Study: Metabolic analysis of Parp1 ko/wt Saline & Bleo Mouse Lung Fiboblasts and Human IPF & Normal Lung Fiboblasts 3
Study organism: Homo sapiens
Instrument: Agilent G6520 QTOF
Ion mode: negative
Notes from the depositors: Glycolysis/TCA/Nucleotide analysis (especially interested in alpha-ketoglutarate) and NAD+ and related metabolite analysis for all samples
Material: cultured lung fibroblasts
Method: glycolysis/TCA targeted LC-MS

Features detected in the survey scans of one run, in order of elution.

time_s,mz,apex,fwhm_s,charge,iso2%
836,154.943,2.1e3,48,-,-
836,198.891,1.2e3,101,-,-
837,393.083,7.7e2,25,-,-
838,747.497,7.6e2,24,-,-
838,699.489,7.6e2,8,-,-
838,174.017,7.3e2,14,-,-
840,724.501,7.8e2,20,-,-
841,285.101,1.1e3,93,-,-
841,176.039,9.6e2,19,-,-
842,1042.041,1.1e3,51,-,-
842,720.468,1.1e3,40,-,-
842,225.994,1.0e3,8,-,-
842,669.456,9.7e2,19,-,-
842,258.848,9.4e2,14,-,-
842,121.030,8.6e2,53,-,-
843,232.921,1.4e3,12,-,-
843,697.474,1.2e3,17,-,-
844,136.933,8.0e2,23,-,-
845,171.136,1.1e3,111,-,-
845,261.061,8.1e2,6,-,-
845,188.938,7.2e2,25,-,-
846,695.463,2.7e3,57,1,-
846,227.999,1.2e3,16,-,-
846,208.931,7.4e2,17,-,-
847,721.479,1.6e3,53,-,-
847,699.496,1.0e3,21,-,-
847,152.883,7.5e2,32,-,-
849,232.925,1.3e3,5,-,-
850,288.056,9.4e2,6,-,-
850,724.499,9.1e2,14,-,-
850,143.109,8.5e2,8,-,-
850,192.958,7.6e2,10,-,-
851,111.015,2.2e3,17,-,-
851,223.021,1.4e3,12,-,-
851,755.987,7.6e2,17,-,-
851,226.009,7.5e2,9,-,-
852,697.476,1.2e3,33,-,-
852,232.922,9.4e2,5,-,-
852,85.027,8.6e2,7,-,-
853,269.929,1.9e3,15,-,-
853,271.927,1.3e3,12,-,-
853,193.052,8.5e2,30,-,-
853,329.885,7.5e2,7,-,-
853,327.888,7.2e2,10,-,-
854,251.972,8.7e2,6,-,-
854,135.894,8.4e2,28,-,-
854,856.979,7.4e2,128,-,-
854,299.006,7.1e2,59,-,-
855,448.923,8.2e2,8,-,-
856,213.967,2.7e3,15,-,-
856,322.040,1.2e3,10,-,-
856,171.101,9.9e2,64,-,-
857,581.955,7.6e2,54,-,-
858,388.970,2.4e3,13,-,-
858,565.972,8.3e2,14,-,-
859,641.049,2.1e3,10,-,-
859,508.012,2.0e3,10,-,-
859,663.032,1.9e3,10,-,-
859,502.005,1.2e3,10,-,-
859,390.968,8.5e2,11,-,-
860,303.023,2.8e3,11,-,-
860,194.003,1.2e3,12,-,-
860,983.990,1.1e3,13,-,-
860,480.022,9.9e2,9,-,-
861,71.014,2.7e3,17,-,-
861,679.007,8.6e2,10,-,-
861,543.989,8.0e2,12,-,-
861,169.985,7.9e2,12,-,-
861,840.029,7.7e2,10,-,-
861,300.058,7.3e2,8,-,-
862,325.005,1.5e3,14,-,-
862,310.033,1.4e3,10,-,-
862,124.013,1.1e3,12,-,-
862,251.979,8.2e2,10,-,-
862,223.024,7.3e2,6,-,-
863,256.236,2.0e3,69,-,-
863,332.015,1.3e3,12,-,-
863,620.134,1.1e3,11,-,-
863,523.072,9.2e2,14,-,-
864,155.014,1.2e3,16,-,-
864,191.016,9.2e2,14,-,-
865,227.202,1.2e3,27,-,-
867,500.047,1.8e3,9,-,-
867,135.031,1.4e3,34,-,-
867,478.065,1.3e3,9,-,-
867,402.988,8.9e2,7,-,-
867,346.027,7.7e2,5,-,-
868,339.023,1.4e3,10,-,-
868,361.006,1.3e3,7,-,-
868,456.083,1.1e3,9,-,-
869,190.049,1.8e3,7,-,-
870,115.075,1.0e3,66,-,-
871,514.063,2.1e3,12,-,-
871,674.482,1.5e3,42,-,-
871,492.080,1.4e3,10,-,-
871,656.132,8.6e2,9,-,-
872,536.043,9.4e2,10,-,-
874,250.030,2.8e3,19,-,-
874,672.467,1.7e3,43,-,-
874,984.005,1.1e3,33,-,-
874,566.033,7.8e2,12,-,-
875,1062.017,2.1e3,246,1,-
875,506.093,8.0e2,9,-,-
876,544.050,1.1e3,13,-,-
876,807.982,9.1e2,9,-,-
877,643.432,1.6e3,20,1,-
877,696.468,1.2e3,37,-,-
877,699.493,1.1e3,34,-,-
877,719.098,1.0e3,12,-,-
878,375.017,2.6e3,16,-,-
878,419.000,7.6e2,14,-,-
879,550.059,1.9e3,13,1,-
879,814.485,1.0e3,9,-,-
880,417.002,2.1e3,19,-,-
880,169.030,1.9e3,18,-,-
880,432.975,8.3e2,15,-,-
881,227.986,2.3e3,19,-,-
881,608.016,7.7e2,17,-,-
882,184.001,1.5e3,21,-,-
882,205.007,1.1e3,23,-,-
883,619.431,1.9e3,24,-,-
883,697.473,9.5e2,21,-,-
883,559.471,7.7e2,19,-,-
884,208.019,1.2e3,23,-,-
884,241.960,1.1e3,27,-,-
884,617.414,9.5e2,21,-,-
884,135.894,7.5e2,59,-,-
885,283.943,1.2e3,17,-,-
885,285.941,8.1e2,15,-,-
886,620.437,7.1e2,27,-,-
887,959.514,9.1e2,18,-,-
887,191.020,8.9e2,23,-,-
887,325.019,7.0e2,10,-,-
888,256.235,1.9e3,35,-,-
888,253.217,7.3e2,25,-,-
889,112.987,1.8e3,49,-,-
889,232.925,9.0e2,10,-,-
889,142.048,7.4e2,8,-,-
890,227.201,1.1e3,41,-,-
890,250.036,9.4e2,9,-,-
890,116.071,8.2e2,16,-,-
890,286.909,7.0e2,18,-,-
891,329.105,1.1e3,10,-,-
894,958.510,1.1e3,66,-,-
894,130.087,7.3e2,46,-,-
896,167.028,7.4e2,13,-,-
897,182.056,2.3e3,17,-,-
897,78.959,2.1e3,17,-,-
897,208.984,1.5e3,27,-,-
897,152.938,1.5e3,38,-,-
897,244.061,1.0e3,21,-,-
897,145.096,7.0e2,23,-,-
898,243.080,1.3e3,25,-,-
898,896.014,1.2e3,61,-,-
899,96.969,2.2e3,14,-,-
899,903.460,1.7e3,26,2,-
899,210.981,7.6e2,22,-,-
901,220.031,3.0e3,18,-,-
901,122.984,2.1e3,18,-,-
901,219.039,7.6e2,15,-,-
902,94.925,1.3e3,36,-,-
902,167.032,8.2e2,8,-,-
902,95.961,7.4e2,14,-,-
904,278.046,1.3e3,16,-,-
904,253.219,8.4e2,6,-,-
905,92.927,1.9e3,28,-,-
908,129.024,8.6e2,22,-,-
909,223.022,7.2e2,10,-,-
910,1042.039,9.7e2,66,-,-
911,129.090,9.3e2,41,-,-
912,284.266,1.2e3,72,-,-
912,911.456,1.1e3,19,2,-
913,136.891,2.2e3,53,-,-
914,136.933,7.2e2,12,-,-
916,261.057,1.4e3,53,-,-
916,325.017,7.9e2,13,-,-
918,755.984,8.5e2,24,-,-
919,286.910,1.4e3,15,-,-
919,274.050,8.6e2,34,-,-
919,288.905,7.1e2,21,-,-
920,983.991,1.1e3,6,-,-
921,256.236,2.0e3,187,-,-
921,94.980,7.3e2,44,-,-
921,173.959,7.2e2,14,-,-
922,232.923,2.0e3,29,-,-
922,129.021,9.3e2,32,-,-
922,210.929,9.0e2,12,-,-
925,192.959,9.9e2,9,-,-
926,151.028,1.0e3,18,-,-
927,274.048,7.4e2,12,-,-
927,152.935,7.2e2,7,-,-
927,115.001,7.0e2,22,-,-
928,176.044,8.8e2,58,-,-
929,156.990,1.3e3,30,-,-
930,323.076,1.6e3,17,-,-
931,284.269,9.9e2,9,-,-
932,378.941,1.1e3,12,-,-
933,199.967,3.1e3,18,-,-
933,460.003,2.8e3,10,-,-
933,481.985,2.5e3,12,-,-
933,466.013,1.6e3,10,-,-
933,215.941,1.6e3,22,-,-
933,624.026,1.4e3,8,-,-
933,237.988,1.3e3,15,-,-
933,392.918,1.1e3,15,-,-
933,644.986,8.4e2,9,-,-
934,161.993,1.7e3,13,-,-
934,255.073,1.3e3,16,-,-
934,623.006,1.2e3,10,-,-
934,497.960,1.2e3,11,-,-
934,241.959,1.1e3,16,-,-
934,968.003,1.0e3,35,-,-
934,177.969,7.7e2,18,-,-
934,310.101,7.2e2,11,-,-
935,376.943,2.0e3,14,-,-
935,136.895,1.5e3,5,-,-
935,142.018,1.4e3,20,-,-
935,608.050,1.4e3,11,-,-
935,360.970,1.4e3,14,-,-
935,257.979,1.2e3,12,-,-
935,467.033,9.7e2,11,-,-
935,285.096,8.9e2,7,-,-
935,223.021,8.3e2,23,-,-
935,607.024,8.1e2,10,-,-
935,539.947,7.7e2,12,-,-
935,225.052,7.3e2,11,-,-
936,203.066,3.0e3,11,-,-
936,185.056,1.9e3,12,-,-
936,219.978,1.5e3,13,-,-
936,334.072,9.3e2,13,-,-
936,320.983,8.5e2,12,-,-
936,191.019,8.4e2,40,-,-
936,362.969,7.9e2,9,-,-
936,434.904,7.8e2,14,-,-
937,482.998,8.1e2,8,-,-
937,132.939,7.2e2,17,-,-
937,325.016,7.1e2,6,-,-
938,143.106,9.7e2,100,-,-
939,253.050,9.6e2,12,-,-
940,241.058,2.3e3,19,-,-
940,304.114,2.0e3,13,-,-
940,121.029,9.8e2,18,-,-
941,487.287,7.1e2,30,-,-
942,861.403,8.8e2,13,3,-
942,145.056,6.9e2,7,-,-
943,208.982,1.0e3,16,-,-
943,342.072,7.9e2,10,-,-
943,192.956,7.6e2,30,-,-
943,151.027,7.3e2,27,-,-
946,145.013,2.3e3,84,-,-
946,132.935,8.0e2,19,-,-
948,421.069,9.7e2,25,-,-
948,274.051,8.2e2,15,-,-
948,861.732,7.7e2,11,3,-
949,132.995,7.3e2,15,-,-
950,285.098,1.2e3,19,1,-
951,241.055,9.8e2,12,-,-
952,454.088,8.0e2,36,-,-
953,249.036,2.8e3,56,-,-
953,227.200,1.1e3,96,-,-
953,621.330,8.5e2,14,-,-
953,623.344,8.4e2,11,1,-
953,595.317,7.8e2,14,-,-
953,162.039,7.2e2,14,-,-
954,261.056,1.6e3,27,-,-
954,258.038,7.6e2,11,-,-
954,721.478,7.1e2,19,-,-
955,232.923,2.3e3,31,-,-
955,671.463,1.6e3,28,-,-
955,619.432,1.1e3,24,-,-
955,171.101,1.0e3,90,-,-
956,959.983,1.6e3,47,-,-
956,272.058,8.6e2,6,-,-
956,248.042,7.5e2,23,-,-
956,193.053,7.3e2,16,-,-
957,239.034,2.4e3,6,-,-
957,723.494,1.2e3,25,-,-
957,984.005,1.2e3,23,-,-
957,210.928,1.1e3,21,-,-
958,455.084,2.8e3,33,-,-
958,208.934,2.4e3,33,-,-
958,208.979,9.0e2,10,-,-
958,152.938,8.9e2,20,-,-
958,699.493,8.6e2,27,-,-
959,136.891,2.0e3,35,-,-
959,135.894,9.0e2,22,-,-
959,672.466,8.3e2,22,-,-
959,124.007,8.1e2,17,-,-
960,227.203,7.2e2,8,-,-
961,325.018,9.6e2,26,-,-
961,263.052,7.9e2,11,-,-
962,132.937,7.3e2,11,-,-
962,1080.011,7.1e2,41,-,-
963,673.479,3.0e3,23,-,-
963,647.462,2.4e3,23,1,-
963,695.462,1.3e3,28,1,-
963,192.955,9.9e2,39,-,-
963,152.939,9.7e2,14,-,-
964,210.931,1.2e3,11,-,-
964,194.905,8.9e2,22,-,-
965,560.139,1.3e3,11,-,-
965,253.215,7.3e2,8,-,-
966,409.235,1.6e3,9,-,-
967,674.483,1.1e3,26,1,-
967,470.254,1.0e3,7,-,-
967,755.982,9.9e2,68,-,-
967,487.281,8.4e2,12,-,-
967,387.020,8.0e2,9,-,-
968,856.978,7.4e2,28,-,-
969,431.226,7.9e2,25,-,-
970,241.216,1.6e3,91,-,-
970,459.947,1.5e3,25,-,-
970,461.945,9.5e2,30,-,-
970,393.240,7.7e2,7,-,-
971,469.077,8.0e2,17,-,-
973,350.039,1.5e3,21,-,-
973,174.956,7.2e2,20,-,-
974,145.060,1.2e3,14,-,-
974,1042.043,1.1e3,44,-,-
974,253.214,7.3e2,6,-,-
975,330.056,2.6e3,21,-,-
975,1002.163,1.3e3,13,1,-
975,193.054,1.1e3,76,-,-
975,238.081,8.7e2,7,-,-
976,260.089,1.9e3,15,-,-
976,248.076,1.4e3,11,-,-
976,691.068,1.3e3,13,-,-
976,381.990,9.9e2,7,-,-
976,176.045,9.7e2,34,-,-
976,753.033,7.4e2,17,-,-
977,403.987,2.7e3,27,-,-
977,228.098,2.7e3,18,-,-
977,260.087,2.2e3,9,-,-
977,197.055,1.3e3,15,-,-
977,1018.136,1.2e3,14,1,45
977,153.066,9.7e2,18,-,-
977,769.009,7.3e2,20,-,-
977,986.183,7.2e2,12,1,-
977,1003.157,7.1e2,12,-,-
978,288.065,3.0e3,17,1,-
978,160.007,2.1e3,17,-,-
978,210.087,1.7e3,19,-,-
978,679.103,1.2e3,18,1,-
978,143.106,1.1e3,54,-,-
978,229.091,1.0e3,13,-,-
978,179.044,9.8e2,15,-,-
978,271.078,9.7e2,17,-,-
978,308.231,8.1e2,7,-,-
978,184.110,7.6e2,13,-,-
979,695.077,2.9e3,18,1,-
979,366.021,2.4e3,21,-,-
979,611.147,7.7e2,14,-,-
980,177.034,2.1e3,21,-,-
980,155.082,9.7e2,19,-,-
980,184.107,8.7e2,16,-,-
980,380.007,8.0e2,22,-,-
980,670.341,7.1e2,11,-,-
981,417.963,2.6e3,26,-,-
981,711.051,2.3e3,18,1,42
981,654.113,9.6e2,17,-,-
981,171.098,8.2e2,7,-,-
981,127.050,7.8e2,20,-,-
981,248.579,7.5e2,10,-,-
981,727.026,7.0e2,16,-,-
982,690.072,9.3e2,15,-,-
982,274.087,8.8e2,18,-,-
983,697.079,7.5e2,19,-,-
984,285.099,1.2e3,25,-,-
984,475.922,1.1e3,30,-,-
985,419.960,1.6e3,25,-,-
985,477.920,1.1e3,27,-,-
985,381.990,1.0e3,10,-,-
986,173.957,8.8e2,86,-,-
986,168.043,7.9e2,24,-,-
986,315.183,7.6e2,7,-,-
987,249.034,2.7e3,17,-,-
987,318.076,2.1e3,21,-,-
987,284.268,1.2e3,68,-,-
988,605.996,1.4e3,55,-,-
988,402.991,8.3e2,37,-,-
988,472.241,8.2e2,16,-,-
989,487.287,9.6e2,21,-,-
990,487.281,7.0e2,27,-,-
991,311.220,1.2e3,13,-,-
991,145.055,8.0e2,16,-,-
992,261.060,1.4e3,22,-,-
992,281.247,1.1e3,18,1,-
992,310.094,6.9e2,5,-,-
993,256.234,1.7e3,9,-,-
993,210.927,1.2e3,9,-,-
993,968.004,9.7e2,57,-,-
993,286.912,9.5e2,13,-,-
993,325.017,8.0e2,10,-,-
993,245.113,7.9e2,8,-,-
993,135.893,7.0e2,14,-,-
994,226.996,1.7e3,19,-,-
994,283.191,1.3e3,12,-,-
994,959.976,1.1e3,23,-,-
994,136.933,1.0e3,64,-,-
994,203.069,9.0e2,10,-,-
